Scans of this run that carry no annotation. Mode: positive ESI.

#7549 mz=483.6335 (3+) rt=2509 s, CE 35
(659.5436 100)  (440.0245 10)  (609.9345 8)  (528.4761 4)  (430.7528 3)

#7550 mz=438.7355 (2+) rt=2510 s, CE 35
(673.4896 100)  (672.5288 46)  (462.3182 37)  (415.2867 37)  (463.3109 34)  (416.2973 32)  (674.4354 31)  (205.0527 27)  (326.2400 22)  (430.3745 22)  (188.0273 18)  (229.2215 13)  (206.0831 12)  (464.2965 10)  (211.1260 9)  (189.0304 5)  (421.4214 4)  (417.2530 3)  (146.0219 3)  (230.2737 3)  (327.2692 2)  (547.3856 2)

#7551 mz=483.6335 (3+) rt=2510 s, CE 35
(659.6631 100)  (610.1075 13)  (440.0488 13)  (660.7192 3)  (528.6116 3)

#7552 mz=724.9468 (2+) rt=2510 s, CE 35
(659.6340 100)  (610.1011 31)  (603.2496 17)  (645.5505 13)  (699.4749 13)  (601.3458 10)  (1055.6736 10)  (717.6445 8)  (589.4188 8)  (650.7811 8)  (927.6589 7)  (637.0665 6)  (502.3971 6)  (700.6834 5)  (979.6511 5)  (716.0503 5)  (1056.8931 4)  (528.7197 4)  (646.2200 4)  (441.3793 3)  (701.9107 3)  (1218.8168 3)  (816.9849 3)  (595.8140 3)  (602.3574 3)  (339.3735 3)  (518.4742 3)  (573.5041 3)  (702.6121 2)  (1107.4575 2)  (391.2118 2)  (928.7203 2)  (1320.6533 2)  (824.2723 2)  (845.5753 2)  (1076.8097 2)

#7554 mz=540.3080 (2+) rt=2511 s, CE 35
(865.5176 100)  (764.4907 79)  (531.3392 48)  (852.6088 41)  (834.5587 35)  (316.3062 29)  (215.1443 25)  (653.4885 21)  (427.3343 17)  (227.9962 15)  (507.3867 14)  (481.7635 11)  (417.9054 10)  (527.4045 9)  (636.4708 8)  (518.4111 8)  (472.8370 8)  (325.2026 7)  (746.5616 6)  (835.6096 6)  (755.6461 6)  (308.2716 6)  (200.0615 6)  (444.2672 5)  (847.3733 4)  (459.7636 4)  (522.2219 4)  (517.2020 3)  (490.3312 3)  (400.4448 3)  (492.3169 3)  (528.5450 2)  (532.9583 2)  (664.2062 2)  (426.6611 2)  (848.5729 2)

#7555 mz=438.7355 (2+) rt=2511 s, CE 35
(673.4576 100)  (672.4427 61)  (462.3114 46)  (415.2736 34)  (205.0127 30)  (416.2861 30)  (463.3496 30)  (674.3944 27)  (326.2240 22)  (430.3323 19)  (188.0164 18)  (464.3587 10)  (206.0545 9)  (229.1713 9)  (211.0837 7)  (189.0813 5)  (417.3488 3)  (146.0360 3)  (547.3256 3)  (230.3377 2)

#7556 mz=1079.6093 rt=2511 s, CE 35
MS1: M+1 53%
(852.5824 100)  (865.6057 43)  (1061.5688 15)  (848.5111 12)  (847.4897 9)  (764.5074 8)  (830.5024 8)  (638.5040 6)  (834.5399 5)  (636.4341 4)  (965.5057 3)  (1062.5857 3)  (620.5546 3)  (746.6094 2)  (1044.5325 2)

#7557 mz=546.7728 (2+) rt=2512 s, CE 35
(678.3500 100)  (415.2690 56)  (888.4629 48)  (876.4428 11)  (679.4233 8)  (529.1229 7)  (461.0727 6)  (205.0879 5)  (889.5600 5)  (462.2842 3)  (660.3140 3)  (188.0968 3)  (672.6335 2)  (342.1955 2)  (217.0443 2)  (416.2892 2)

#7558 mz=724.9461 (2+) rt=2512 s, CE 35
(659.7106 100)  (610.2339 31)  (603.1476 20)  (646.1224 18)  (717.5326 15)  (660.6338 11)  (645.4150 11)  (699.6583 10)  (651.2242 10)  (601.2735 9)  (1055.6616 8)  (589.4213 7)  (700.5016 6)  (528.7524 5)  (702.1373 4)  (1056.8040 4)  (339.2057 4)  (979.3373 4)  (554.3049 4)  (603.9308 4)  (927.5583 4)  (980.6396 3)  (817.5159 3)  (518.2953 3)  (502.3448 3)  (1005.5936 3)  (928.9828 3)  (716.0505 3)  (539.3445 3)  (1057.5725 3)  (476.4534 3)  (1076.8062 2)  (1107.6692 2)  (1320.5848 2)  (842.4783 2)  (816.4591 2)

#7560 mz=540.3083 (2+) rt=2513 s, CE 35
(865.4912 100)  (764.5145 83)  (531.3105 44)  (834.5444 42)  (852.6108 34)  (316.2554 34)  (215.0882 19)  (507.3981 16)  (653.3265 14)  (527.5464 11)  (228.0869 11)  (518.3454 11)  (427.3142 9)  (636.5468 9)  (481.7965 9)  (417.7646 7)  (755.3894 7)  (522.5555 6)  (472.7028 6)  (200.1891 6)  (325.2891 5)  (847.4316 4)  (848.5366 4)  (308.2571 4)  (444.4282 4)  (835.6528 3)  (331.1021 3)  (531.9489 3)  (545.2608 3)  (422.3449 2)  (528.2916 2)  (746.5491 2)

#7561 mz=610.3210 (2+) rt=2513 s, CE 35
(525.4651 100)  (1049.6302 9)  (805.5000 8)  (1050.5803 3)  (560.9659 2)  (740.3906 2)

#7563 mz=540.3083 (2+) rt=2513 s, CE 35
(865.4937 100)  (764.4536 95)  (531.4157 91)  (316.1883 43)  (852.5601 41)  (866.4798 37)  (834.5571 32)  (653.4078 30)  (835.5541 22)  (427.2202 21)  (765.5809 20)  (215.1140 19)  (507.3525 16)  (228.0140 15)  (636.4321 12)  (853.5752 11)  (528.0901 10)  (481.7479 10)  (518.4152 10)  (522.4108 8)  (527.3359 8)  (755.3976 8)  (417.7851 8)  (308.2379 8)  (200.1470 8)  (472.7074 7)  (746.5347 7)  (532.7621 6)  (848.5534 5)  (444.2041 5)  (317.3116 5)  (509.5526 4)  (508.3896 4)  (501.3804 4)  (517.5075 3)  (325.2673 3)

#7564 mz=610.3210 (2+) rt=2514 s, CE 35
(525.5872 100)  (1049.5665 7)  (805.4708 5)  (1050.5248 5)  (806.5402 3)

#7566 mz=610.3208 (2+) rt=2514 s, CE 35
(525.4805 100)  (1049.6307 8)  (805.4779 8)  (1050.7209 2)

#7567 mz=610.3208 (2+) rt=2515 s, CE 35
(525.5292 100)  (1049.5701 6)  (805.4433 6)  (1050.5610 5)  (526.4355 4)  (806.5169 3)

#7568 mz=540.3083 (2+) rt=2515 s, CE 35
(865.5874 100)  (764.4188 73)  (834.5679 50)  (531.3272 48)  (852.5955 38)  (316.2465 28)  (653.4774 24)  (507.4387 17)  (527.5039 17)  (215.1911 15)  (427.1329 15)  (227.9907 13)  (417.8955 11)  (636.4166 10)  (518.3032 10)  (522.5071 9)  (481.7098 9)  (755.5303 7)  (200.1087 6)  (472.7440 6)  (864.9708 6)  (835.7007 5)  (847.5208 4)  (848.5020 4)  (528.3441 3)  (444.2221 3)  (746.4339 3)  (532.4288 3)  (331.1769 3)  (308.3402 2)  (517.3926 2)  (325.2610 2)  (422.4076 2)

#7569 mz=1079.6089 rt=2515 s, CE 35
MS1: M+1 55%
(852.6191 100)  (865.5150 34)  (1061.5652 12)  (848.4716 10)  (847.5022 8)  (764.5139 8)  (638.4008 7)  (830.4296 7)  (834.6066 6)  (1062.5212 3)  (620.4548 3)  (1044.3444 2)  (879.6924 2)

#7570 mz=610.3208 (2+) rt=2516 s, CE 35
(525.5726 100)  (526.4147 13)  (1049.5769 7)  (805.5158 6)  (1050.5907 4)  (806.5571 2)

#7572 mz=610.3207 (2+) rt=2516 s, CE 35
(525.4866 100)  (1049.5635 10)  (805.5089 9)  (1050.6514 3)  (560.9744 2)

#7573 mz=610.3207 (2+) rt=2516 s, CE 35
(525.5626 100)  (1049.6257 7)  (805.4522 7)  (526.5067 5)  (1050.6677 3)  (806.5589 2)  (561.1055 2)

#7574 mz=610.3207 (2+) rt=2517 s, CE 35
(525.5551 100)  (526.4366 11)  (1049.6615 7)  (805.4673 5)  (1050.5903 3)  (806.5207 3)

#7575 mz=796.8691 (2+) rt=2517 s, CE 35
(880.4493 100)  (713.3983 59)  (769.8754 29)  (862.3173 24)  (714.3369 21)  (778.8393 20)  (723.4407 17)  (760.9261 17)  (933.2734 17)  (1091.5576 16)  (1301.7081 15)  (502.0944 13)  (754.7329 13)  (881.7713 11)  (857.4362 11)  (922.2375 10)  (826.4634 9)  (766.8000 8)  (884.7021 8)  (771.9789 8)  (779.4903 8)  (854.0518 8)  (949.8875 8)  (937.7351 8)  (753.8434 7)  (1254.4180 7)  (849.2961 7)  (947.1408 7)  (1072.3062 7)  (1076.7103 7)  (1358.6051 6)  (685.8956 6)  (696.4121 6)  (938.5381 6)  (736.4152 6)  (756.6728 6)

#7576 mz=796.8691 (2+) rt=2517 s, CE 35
(880.4274 100)  (713.3783 83)  (778.9411 45)  (1091.4346 29)  (770.0880 25)  (862.4373 24)  (723.5016 21)  (1301.6738 21)  (826.5311 19)  (755.0541 16)  (502.3840 14)  (714.5975 14)  (1028.4829 13)  (760.9673 12)  (767.3790 11)  (1073.5215 8)  (651.3862 7)  (1283.5652 7)  (1358.6637 7)  (746.0079 7)  (724.1448 6)  (696.4775 5)  (844.3510 5)  (1037.2557 5)  (679.9913 5)  (565.2632 5)  (503.6119 4)  (292.1725 4)  (782.8858 4)  (785.4319 4)  (1024.4865 4)  (1340.6421 4)  (863.3984 3)  (637.3060 3)  (709.4091 3)  (1302.6216 3)

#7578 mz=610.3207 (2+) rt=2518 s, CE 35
(525.5721 100)  (526.5078 10)  (1049.6335 7)  (805.4891 5)  (1050.6259 3)  (806.5646 2)  (561.0754 2)

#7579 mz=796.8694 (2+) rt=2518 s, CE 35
(880.4105 100)  (713.4721 94)  (778.7784 78)  (937.5759 66)  (754.8194 46)  (723.4084 46)  (770.1441 35)  (862.2322 33)  (760.7958 31)  (1091.3789 31)  (933.0530 23)  (502.2250 22)  (637.3071 18)  (560.5677 17)  (678.9872 17)  (826.4224 16)  (743.1600 16)  (785.3676 14)  (1301.2920 14)  (714.5886 13)  (915.3865 11)  (883.4659 11)  (1073.4095 11)  (779.5040 11)  (741.5806 10)  (1154.6204 9)  (877.0182 9)  (786.1458 9)  (775.6205 9)  (887.5963 8)  (890.2786 8)  (1028.3964 8)  (928.5063 8)  (1358.5870 8)  (1107.7070 8)  (748.4924 8)

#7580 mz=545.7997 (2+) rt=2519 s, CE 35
(460.8973 100)  (920.5485 9)  (676.5335 4)  (921.5030 3)

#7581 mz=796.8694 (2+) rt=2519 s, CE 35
(880.3391 100)  (713.3877 84)  (770.0253 34)  (778.8170 30)  (1091.6028 25)  (502.3115 23)  (862.3526 20)  (723.2606 18)  (1301.5524 18)  (761.2007 16)  (714.4855 16)  (755.0135 16)  (826.4518 13)  (779.4778 12)  (938.3325 8)  (1073.4767 7)  (1028.2692 7)  (768.4980 7)  (767.3509 7)  (1283.6464 6)  (651.2889 6)  (894.2227 6)  (881.3400 5)  (746.0033 5)  (1028.9949 5)  (744.9354 5)  (696.5562 4)  (755.6735 4)  (844.4113 4)  (764.7275 4)  (1136.9497 4)  (633.4890 3)  (292.0781 3)  (1037.4736 3)  (1024.0315 3)  (638.1906 3)

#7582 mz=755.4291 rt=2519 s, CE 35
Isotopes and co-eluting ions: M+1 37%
(624.3647 100)  (585.3745 63)  (525.4011 9)  (737.4026 8)  (607.3527 4)  (606.3889 3)  (596.4728 3)  (454.2312 3)  (545.4543 2)

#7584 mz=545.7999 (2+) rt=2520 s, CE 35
(460.8547 100)  (920.5204 13)  (461.5210 8)  (676.4794 3)

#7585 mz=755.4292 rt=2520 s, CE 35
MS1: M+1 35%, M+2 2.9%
(624.3806 100)  (585.3353 64)  (737.4377 10)  (525.3490 9)  (606.6445 4)  (454.2369 4)  (607.4295 3)  (544.3467 2)

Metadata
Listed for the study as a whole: food metagenome, blank sample
Mass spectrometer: LTQ-FT (Thermo Fisher Scientific)
Sample: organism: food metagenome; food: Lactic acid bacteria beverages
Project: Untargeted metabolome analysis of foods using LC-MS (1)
